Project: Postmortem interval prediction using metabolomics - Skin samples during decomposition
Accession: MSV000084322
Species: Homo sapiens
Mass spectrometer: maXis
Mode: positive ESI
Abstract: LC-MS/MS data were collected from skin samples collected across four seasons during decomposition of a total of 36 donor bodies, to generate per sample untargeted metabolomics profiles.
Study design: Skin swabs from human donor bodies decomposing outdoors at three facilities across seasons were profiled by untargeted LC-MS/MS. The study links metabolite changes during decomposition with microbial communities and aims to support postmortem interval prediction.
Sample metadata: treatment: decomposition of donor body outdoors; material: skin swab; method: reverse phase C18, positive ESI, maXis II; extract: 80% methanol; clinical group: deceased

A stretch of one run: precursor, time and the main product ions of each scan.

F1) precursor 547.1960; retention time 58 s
233.0589  16;
234.0780  18;
262.1167  8;
298.0089  4;
337.0296  12;
337.1061  100;
337.3564  5;
338.0707  20;
338.1131  31;
365.1306  5;
386.1624  4;
407.0279  6;
409.0033  5;
451.2069  6

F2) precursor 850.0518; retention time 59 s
254.9379  11;
259.9677  8;
266.9208  8;
287.9668  9;
317.9286  12;
328.9012  8;
471.9216  9;
583.9617  11;
656.0161  10;
675.9587  13;
807.8996  17;
807.9901  100;
808.9307  9;
808.9862  23

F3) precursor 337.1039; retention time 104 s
202.0886  95;
231.7670  100;
235.8789  95

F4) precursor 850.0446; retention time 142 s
188.9653  17;
412.0989  20;
451.9485  25;
465.0209  20;
512.1172  17;
523.9354  18;
536.0894  17;
675.9888  43;
807.9144  30;
807.9883  100;
808.9189  22;
809.0092  39;
810.0069  23;
850.0443  27

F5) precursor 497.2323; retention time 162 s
217.0698  10;
219.1102  21;
233.0723  18;
251.1361  13;
267.0378  10;
281.1385  11;
287.1496  13;
307.1122  16;
337.0869  9;
381.2121  10;
492.9943  11;
495.1623  12;
495.2510  90;
497.2332  100

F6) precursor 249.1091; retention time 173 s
105.0306  83;
117.0726  95;
159.0698  50;
159.1134  67;
161.0951  80;
172.0507  98;
188.0817  66;
189.0886  81;
203.0640  80;
243.1013  100

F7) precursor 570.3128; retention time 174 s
143.1044  15;
165.0679  12;
197.0625  12;
209.0907  12;
241.0902  19;
250.1160  14;
258.0921  14;
293.0515  13;
307.1281  17;
307.1655  19;
337.1087  29;
427.2536  12;
568.2493  14;
570.3103  100

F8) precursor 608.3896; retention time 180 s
115.0363  15;
249.0866  14;
265.1432  18;
265.1713  15;
267.1582  100;
293.1529  16;
309.2024  15;
315.1365  19;
356.2106  17;
365.1352  34;
367.2076  15;
591.3512  33;
592.3817  22;
608.3906  85

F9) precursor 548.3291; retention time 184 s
141.0931  9;
171.1784  9;
175.1093  9;
177.1038  10;
205.1225  13;
233.0760  13;
307.1499  13;
337.1024  82;
338.1006  39;
415.2569  13;
531.2577  15;
531.2981  29;
532.1832  10;
548.3278  100

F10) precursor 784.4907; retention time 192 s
89.0577  6;
131.0614  8;
131.0765  7;
133.0846  10;
175.0962  8;
177.0921  10;
177.1111  9;
178.1188  9;
221.1460  9;
237.1773  6;
303.1930  6;
767.4593  8;
767.5027  6;
784.4863  100

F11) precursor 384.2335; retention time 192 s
87.0447  13;
89.0634  14;
91.0708  7;
133.0441  6;
133.0872  100;
135.0933  17;
143.0892  9;
171.0993  8;
177.0905  9;
177.1138  32;
183.1156  7;
221.1095  7;
243.1440  9;
351.2238  9

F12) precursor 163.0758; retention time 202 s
105.0200  54;
105.0349  100;
113.9478  16;
145.0402  45

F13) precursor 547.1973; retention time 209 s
131.0863  2;
177.0826  2;
181.0183  2;
183.1230  2;
189.0471  2;
232.1527  2;
233.0833  15;
337.0401  7;
337.1028  100;
338.1093  20;
339.0983  3;
339.1225  3;
530.3260  3;
544.3107  3

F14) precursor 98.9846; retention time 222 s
76.4758  4;
80.9640  10;
98.9841  100

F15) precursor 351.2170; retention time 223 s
145.1248  12;
185.0767  15;
206.1001  12;
206.9422  15;
207.0049  13;
221.1056  18;
229.1421  15;
232.1857  10;
249.1528  14;
275.1650  10;
324.0402  12;
327.1061  11;
349.1944  32;
351.2118  100

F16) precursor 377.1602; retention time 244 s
105.0345  28;
125.0976  23;
149.0579  37;
160.9936  39;
170.1450  32;
197.0120  45;
215.0255  59;
258.0761  29;
258.1028  100;
295.0746  20;
313.0965  24;
314.0728  17;
341.1983  24;
375.1701  17

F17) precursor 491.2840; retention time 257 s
107.0882  10;
117.0724  12;
133.1039  15;
172.0780  10;
245.1410  23;
251.1278  10;
279.1560  13;
355.1741  11;
455.2842  10;
471.2625  21;
475.2209  11;
489.2527  16;
489.2992  11;
491.2846  100

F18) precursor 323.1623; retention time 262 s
105.0524  20;
125.0963  17;
137.0031  18;
139.1087  16;
173.1267  20;
177.0461  16;
196.1789  18;
197.0139  15;
215.0108  16;
237.1468  14;
289.1647  19;
305.1379  17;
307.1895  26;
323.1585  100

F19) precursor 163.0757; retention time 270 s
88.9389  1;
105.0340  33;
106.0383  3;
163.0776  100

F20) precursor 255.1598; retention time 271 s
83.0890  30;
93.0720  18;
98.9783  74;
105.0350  26;
137.0972  23;
153.1005  24;
163.0746  100;
164.0804  26;
195.0853  19;
195.1094  42;
195.1404  61;
237.2147  18;
239.1299  64;
255.1635  45

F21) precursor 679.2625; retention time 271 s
175.0633  5;
185.1178  5;
191.1350  6;
243.1268  8;
265.1392  5;
337.1034  51;
338.1090  14;
349.1851  5;
365.1390  100;
365.2374  6;
366.1382  47;
367.2184  5;
385.1907  5;
445.2793  6

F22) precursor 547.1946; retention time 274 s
99.0410  8;
105.0474  6;
233.0633  8;
233.0833  16;
267.1385  6;
273.1502  6;
308.1013  7;
326.9965  6;
337.0673  23;
337.1028  100;
338.1104  55;
401.2328  11;
545.2731  6;
545.3202  9

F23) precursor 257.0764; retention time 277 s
98.9835  25;
103.0747  19;
140.1497  16;
163.0203  19;
163.0443  15;
163.0767  100;
163.1009  17;
164.0620  19;
164.0853  20;
186.1360  21;
216.0286  13;
239.1251  48;
241.1673  15;
242.1476  15

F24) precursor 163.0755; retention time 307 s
105.0267  18;
106.0347  8;
125.1485  2;
163.0725  100

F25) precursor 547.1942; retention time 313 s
163.0587  6;
233.0775  35;
234.0770  10;
238.0996  5;
238.1319  5;
241.1470  5;
261.0707  9;
261.1142  15;
337.0108  7;
337.1046  100;
338.1074  31;
339.0846  6;
368.2568  6;
545.3322  13

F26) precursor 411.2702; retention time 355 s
156.0426  20;
175.1307  15;
228.2115  15;
253.1472  14;
255.1275  18;
257.1416  14;
295.1551  19;
331.2077  14;
369.1990  15;
387.1649  22;
393.0877  17;
409.0996  19;
409.2453  17;
411.2714  100

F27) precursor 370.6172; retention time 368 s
105.0338  53;
106.0389  2;
163.0754  100;
164.0818  11;
212.9846  2;
253.0147  5;
261.2201  2;
279.2274  2;
308.1049  1;
311.0617  5;
339.0392  3;
353.2635  2;
354.2643  2;
357.0446  5

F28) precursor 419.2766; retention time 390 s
76.0786  2;
81.0658  1;
105.0331  12;
109.0689  1;
163.0765  100;
164.0767  8;
165.0806  2;
221.1140  3;
227.1961  4;
293.1395  2;
294.1442  3;
401.1910  5;
403.2070  1;
419.2759  56

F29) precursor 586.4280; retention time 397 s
121.0475  4;
217.1027  4;
241.2157  37;
242.2172  10;
247.2036  5;
253.1479  6;
261.1108  4;
335.2524  4;
567.3812  4;
567.4150  7;
568.4108  4;
583.3652  5;
584.4297  33;
586.4303  100

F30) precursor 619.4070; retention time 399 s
98.9857  11;
211.1093  5;
231.1848  4;
319.2181  9;
320.1640  4;
320.2209  5;
321.2239  8;
323.2429  10;
337.0945  6;
405.1494  4;
616.3564  4;
617.3452  6;
617.3914  8;
619.4111  100

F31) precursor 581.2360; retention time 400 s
163.0755  7;
261.1107  13;
265.1365  6;
267.1087  5;
267.1419  8;
282.2773  100;
283.2813  27;
361.1276  10;
367.1186  9;
459.1759  12;
564.4451  67;
565.4419  16;
579.3580  7;
581.2274  87

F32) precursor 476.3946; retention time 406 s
91.0639  4;
135.0772  4;
163.0751  5;
164.0624  5;
179.0950  4;
248.2117  4;
271.0836  4;
282.2791  100;
283.2164  5;
283.2824  27;
293.0786  6;
325.2687  4;
474.3008  4;
476.3940  30

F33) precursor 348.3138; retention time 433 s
98.9492  8;
98.9830  100;
116.9902  5;
118.0879  4;
142.0667  4;
145.0791  3;
177.1432  5;
211.1078  11;
229.1213  4;
239.1441  6;
239.2431  9;
289.2061  4;
332.2939  3;
333.2808  4

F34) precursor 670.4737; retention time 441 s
180.9186  12;
222.1206  18;
249.0602  12;
254.2380  18;
255.2307  100;
256.2299  28;
325.1975  20;
365.1032  14;
365.1356  42;
366.1212  12;
409.2955  11;
520.2917  13;
668.4440  26;
670.4691  38

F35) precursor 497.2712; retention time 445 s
101.0638  9;
181.1443  9;
227.1289  12;
236.1496  9;
245.1349  22;
261.0962  8;
308.2782  9;
349.2819  9;
441.2167  8;
482.3572  9;
495.1116  9;
495.2600  14;
495.3366  25;
497.2704  100

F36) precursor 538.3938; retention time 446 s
133.0877  17;
192.9803  16;
227.0278  16;
239.1680  15;
251.1822  15;
255.2240  100;
256.2283  16;
269.2507  17;
279.2350  15;
309.2793  93;
310.2853  24;
322.0849  15;
493.3698  43;
538.3898  89

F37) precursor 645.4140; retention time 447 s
149.0683  35;
227.2086  63;
255.2316  100;
293.1970  31;
407.3369  35;
468.3279  32;
579.3100  41;
625.4084  82;
629.4818  45;
642.4526  52;
642.5403  32;
643.3842  66;
643.4259  97;
643.5889  46

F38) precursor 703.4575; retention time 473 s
98.9849  4;
184.0751  4;
215.0364  4;
227.2030  8;
247.1065  4;
259.0563  5;
284.2743  4;
313.2750  4;
351.0750  6;
365.1324  7;
577.3621  4;
700.4442  4;
701.4795  31;
703.4601  100

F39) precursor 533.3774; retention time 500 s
88.9629  5;
121.1072  7;
169.9015  5;
195.0461  5;
195.1001  7;
196.1020  5;
226.2216  5;
227.1758  7;
229.1370  7;
340.2796  6;
361.2629  6;
531.3428  13;
531.3657  10;
533.3798  100

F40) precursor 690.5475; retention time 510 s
171.1319  23;
198.1889  35;
199.1729  16;
226.2155  100;
227.2070  22;
228.2090  16;
258.2145  20;
282.2817  53;
402.3224  28;
496.4338  15;
508.3515  17;
541.4768  18;
687.4748  24;
690.5422  68

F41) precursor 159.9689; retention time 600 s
90.9434  12;
91.0545  16;
99.0452  14;
101.9513  19;
113.9560  16;
117.9364  17;
118.9668  12;
135.9438  14;
140.9552  24;
141.9595  12;
148.9391  13;
148.9761  21;
151.0296  14;
159.9714  100
